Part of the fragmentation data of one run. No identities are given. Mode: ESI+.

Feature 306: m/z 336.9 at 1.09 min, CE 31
169.2|100

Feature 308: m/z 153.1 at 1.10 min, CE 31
107.1|32,136.0|100

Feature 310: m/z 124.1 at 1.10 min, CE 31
68.1|1,78.1|2
80.1|5,81.0|1
97.1|3,106.1|2
107.1|2,124.0|100

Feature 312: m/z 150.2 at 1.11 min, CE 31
104.2|30,133.0|100

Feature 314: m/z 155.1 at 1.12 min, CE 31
107.1|9,108.1|30
109.1|29,136.2|8
137.1|100,138.1|92

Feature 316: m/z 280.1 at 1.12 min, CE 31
262.2|100

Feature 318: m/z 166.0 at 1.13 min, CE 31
131.1|3,148.9|100

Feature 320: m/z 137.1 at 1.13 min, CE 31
64.1|5,65.1|22
73.1|6,81.2|6
85.0|2,90.2|12
95.2|7,99.5|2
100.1|6,108.2|4
109.1|4,110.0|3
118.1|6,119.0|100
137.1|71

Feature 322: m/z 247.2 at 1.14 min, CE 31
74.2|5,112.1|4
113.1|12,114.1|42
115.1|22,116.1|3
130.2|2,147.3|5
148.1|12,157.2|4
158.2|6,167.2|2
169.1|7,175.1|85
176.2|7,183.2|4
184.1|9,187.1|100
188.1|50,189.2|4
201.1|4,205.2|3
211.1|5,212.1|10
213.1|25,214.2|2
229.1|39,230.2|21

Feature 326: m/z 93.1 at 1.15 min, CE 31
57.1|12,75.1|100

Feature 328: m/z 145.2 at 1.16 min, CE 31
85.2|100,86.1|4
103.1|3,127.1|30

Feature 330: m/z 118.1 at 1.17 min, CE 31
72.1|100

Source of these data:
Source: Rattus norvegicus
Instrument: Thermo Q Exactive Orbitrap
Study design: Study of cerebral metabolite pools in rat brain after acute cocaine injection and after withdrawal following repeated cocaine, compared with controls.
Sample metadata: method: positive mode, reversed phase C18-PFP; material: brain tissue; chromatography: Reversed phase; ACE Excel 2 C18-PFP (100 x 2.1mm, 2um)
Study: Cocaine administration and withdrawal
Repository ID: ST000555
